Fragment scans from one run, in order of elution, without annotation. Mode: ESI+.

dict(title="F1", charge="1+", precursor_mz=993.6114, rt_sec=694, peaks=[(201.111, 7), (313.237, 18), (314.238, 7), (481.275, 32), (482.280, 14), (535.321, 26), (536.327, 14), (681.381, 15), (682.383, 9), (993.607, 100)])

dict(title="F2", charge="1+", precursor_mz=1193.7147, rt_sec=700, peaks=[(201.111, 15), (313.236, 28), (401.214, 11), (481.277, 23), (535.321, 21), (681.382, 24), (735.418, 13), (736.420, 10), (881.469, 9), (1193.713, 100)])

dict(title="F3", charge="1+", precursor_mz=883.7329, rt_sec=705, peaks=[(199.006, 4), (283.099, 2), (283.264, 4), (285.115, 2), (297.157, 1), (453.304, 2), (467.992, 2), (469.296, 1), (537.394, 2), (883.732, 100)])

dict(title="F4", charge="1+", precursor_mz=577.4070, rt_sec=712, peaks=[(109.101, 15), (195.099, 45), (321.166, 33), (383.241, 17), (383.314, 33), (405.224, 100), (447.307, 34), (467.369, 14), (489.355, 25), (577.412, 56)])

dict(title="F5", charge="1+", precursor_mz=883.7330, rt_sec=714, peaks=[(128.017, 1), (199.008, 3), (230.997, 1), (283.101, 1), (285.117, 1), (453.302, 2), (511.958, 1), (537.395, 2), (551.440, 1), (883.732, 100)])

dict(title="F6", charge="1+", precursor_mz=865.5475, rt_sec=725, peaks=[(117.962, 3), (171.183, 3), (184.966, 3), (213.783, 3), (221.165, 13), (232.864, 4), (246.763, 4), (582.472, 3), (689.873, 5), (865.548, 100)])

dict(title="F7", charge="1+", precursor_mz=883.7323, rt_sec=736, peaks=[(199.007, 4), (217.017, 2), (230.998, 1), (283.101, 1), (453.304, 1), (524.569, 1), (712.770, 1), (761.464, 1), (869.970, 1), (883.733, 100)])

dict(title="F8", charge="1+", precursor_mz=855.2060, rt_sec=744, peaks=[(58.050, 3), (177.958, 3), (208.181, 3), (208.200, 3), (216.975, 3), (265.023, 3), (344.427, 3), (413.705, 3), (434.822, 4), (855.203, 100)])

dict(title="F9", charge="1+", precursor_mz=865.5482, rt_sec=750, peaks=[(221.164, 11), (233.842, 4), (248.995, 3), (351.169, 3), (391.035, 3), (442.495, 3), (683.589, 3), (732.973, 3), (781.562, 5), (865.549, 100)])

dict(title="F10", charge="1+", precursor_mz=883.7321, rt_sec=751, peaks=[(149.059, 1), (152.022, 2), (199.007, 4), (206.156, 1), (283.103, 1), (334.279, 1), (398.875, 1), (600.388, 1), (809.461, 1), (883.732, 100)])

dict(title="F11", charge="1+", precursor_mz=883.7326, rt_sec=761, peaks=[(89.967, 1), (199.006, 3), (199.177, 1), (285.114, 2), (346.918, 1), (448.268, 1), (453.301, 2), (537.400, 1), (840.372, 1), (883.732, 100)])

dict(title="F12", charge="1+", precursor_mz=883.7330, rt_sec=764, peaks=[(130.063, 1), (199.007, 3), (283.100, 3), (333.203, 1), (335.241, 1), (411.965, 1), (451.290, 1), (453.302, 3), (539.913, 1), (883.732, 100)])

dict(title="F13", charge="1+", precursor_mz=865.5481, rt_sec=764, peaks=[(82.998, 5), (221.165, 12), (332.244, 4), (406.809, 3), (414.672, 3), (481.705, 4), (483.430, 3), (655.956, 4), (741.989, 4), (865.550, 100)])

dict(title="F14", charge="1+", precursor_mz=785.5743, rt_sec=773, peaks=[(65.917, 2), (86.862, 2), (98.943, 3), (113.965, 2), (174.204, 2), (284.227, 2), (464.887, 2), (583.902, 2), (758.011, 2), (785.574, 100)])

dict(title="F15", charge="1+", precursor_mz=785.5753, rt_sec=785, peaks=[(61.050, 3), (69.045, 4), (102.958, 3), (124.168, 3), (153.132, 6), (160.815, 3), (197.826, 3), (207.243, 3), (277.065, 3), (785.572, 100)])

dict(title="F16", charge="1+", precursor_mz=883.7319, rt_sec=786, peaks=[(199.006, 3), (217.018, 1), (283.101, 2), (333.203, 2), (453.303, 2), (498.716, 1), (534.167, 1), (536.786, 1), (749.357, 1), (883.731, 100)])

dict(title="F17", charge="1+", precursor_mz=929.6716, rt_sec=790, peaks=[(87.081, 2), (92.035, 1), (242.873, 1), (263.099, 1), (335.220, 1), (354.758, 1), (654.451, 1), (675.730, 2), (905.916, 2), (929.669, 100)])

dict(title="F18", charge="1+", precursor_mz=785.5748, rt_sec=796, peaks=[(69.045, 4), (90.044, 2), (255.158, 3), (280.734, 2), (327.290, 3), (343.058, 3), (347.383, 2), (409.988, 2), (446.848, 3), (785.573, 100)])

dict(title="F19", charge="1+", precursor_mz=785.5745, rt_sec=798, peaks=[(75.978, 2), (93.027, 2), (140.966, 2), (160.916, 2), (229.001, 2), (382.976, 2), (499.861, 2), (502.278, 2), (534.593, 2), (785.573, 100)])

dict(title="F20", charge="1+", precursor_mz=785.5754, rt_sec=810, peaks=[(81.926, 2), (87.011, 2), (114.920, 2), (139.941, 2), (153.137, 3), (158.035, 2), (366.882, 2), (594.484, 2), (681.639, 2), (785.573, 100)])

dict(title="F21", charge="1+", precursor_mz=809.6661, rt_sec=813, peaks=[(157.917, 7), (235.185, 8), (266.307, 10), (347.289, 11), (396.746, 7), (458.091, 7), (583.251, 10), (706.583, 10), (751.588, 12), (809.671, 100)])

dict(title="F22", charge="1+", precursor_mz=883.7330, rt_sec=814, peaks=[(86.098, 1), (135.941, 1), (199.006, 3), (322.914, 1), (333.202, 2), (360.716, 1), (408.110, 1), (536.589, 1), (537.391, 2), (883.732, 100)])

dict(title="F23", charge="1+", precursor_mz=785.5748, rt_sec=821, peaks=[(221.070, 4), (271.157, 4), (362.087, 4), (405.799, 5), (428.113, 7), (428.451, 5), (448.051, 4), (645.187, 4), (715.273, 4), (785.572, 100)])

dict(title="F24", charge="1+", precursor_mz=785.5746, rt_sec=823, peaks=[(107.137, 3), (416.008, 3), (518.909, 4), (531.553, 3), (540.916, 3), (571.915, 3), (584.444, 4), (687.366, 3), (717.610, 4), (785.572, 100)])

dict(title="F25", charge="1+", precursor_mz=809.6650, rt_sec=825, peaks=[(86.079, 6), (95.930, 7), (125.877, 7), (134.049, 6), (166.876, 6), (309.095, 6), (413.946, 7), (470.242, 6), (527.294, 11), (809.665, 100)])

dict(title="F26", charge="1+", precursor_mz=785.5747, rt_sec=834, peaks=[(60.887, 5), (84.941, 5), (86.934, 6), (128.074, 5), (154.040, 6), (177.814, 5), (415.259, 6), (606.051, 6), (670.485, 6), (785.574, 100)])

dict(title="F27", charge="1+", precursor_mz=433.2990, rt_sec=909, peaks=[(213.007, 30), (229.001, 100), (232.996, 22), (247.012, 50), (248.991, 21), (267.090, 31), (281.105, 24), (283.085, 23), (299.080, 22), (433.297, 37)])

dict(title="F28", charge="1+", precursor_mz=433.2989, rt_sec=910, peaks=[(213.006, 30), (214.987, 18), (229.001, 100), (232.997, 21), (247.012, 53), (267.089, 26), (281.106, 28), (283.084, 23), (299.080, 17), (433.298, 39)])

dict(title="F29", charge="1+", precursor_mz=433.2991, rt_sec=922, peaks=[(213.006, 25), (214.985, 24), (229.001, 100), (232.996, 18), (247.011, 43), (267.089, 26), (281.104, 27), (283.085, 18), (299.080, 22), (433.297, 40)])

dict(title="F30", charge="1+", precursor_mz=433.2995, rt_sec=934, peaks=[(213.007, 21), (214.986, 23), (229.001, 100), (232.996, 20), (247.012, 41), (267.090, 32), (281.106, 26), (283.085, 24), (299.080, 24), (433.299, 35)])

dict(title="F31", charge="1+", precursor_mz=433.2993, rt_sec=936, peaks=[(213.007, 23), (214.985, 25), (229.001, 100), (232.997, 19), (247.011, 49), (248.990, 18), (267.089, 21), (281.105, 25), (283.084, 22), (433.298, 33)])

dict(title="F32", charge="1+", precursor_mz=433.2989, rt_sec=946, peaks=[(213.007, 25), (214.986, 24), (229.001, 100), (247.012, 51), (267.089, 27), (281.106, 28), (283.084, 23), (297.102, 17), (299.077, 20), (433.296, 34)])

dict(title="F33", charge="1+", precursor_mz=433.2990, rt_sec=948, peaks=[(213.006, 26), (214.986, 29), (229.001, 100), (247.012, 51), (267.090, 27), (281.104, 24), (283.085, 25), (297.101, 20), (299.079, 20), (433.299, 35)])

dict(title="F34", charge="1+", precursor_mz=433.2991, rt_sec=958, peaks=[(213.006, 25), (214.985, 20), (229.001, 100), (247.011, 53), (248.989, 21), (267.090, 22), (281.106, 29), (283.084, 24), (299.079, 20), (433.297, 33)])

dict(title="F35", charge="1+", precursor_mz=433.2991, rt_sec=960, peaks=[(213.006, 22), (214.985, 19), (229.001, 100), (247.012, 44), (267.089, 25), (281.105, 23), (283.084, 20), (297.102, 17), (299.079, 23), (433.297, 24)])

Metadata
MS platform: LTQ Orbitrap Elite
Run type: pooled QC
Title: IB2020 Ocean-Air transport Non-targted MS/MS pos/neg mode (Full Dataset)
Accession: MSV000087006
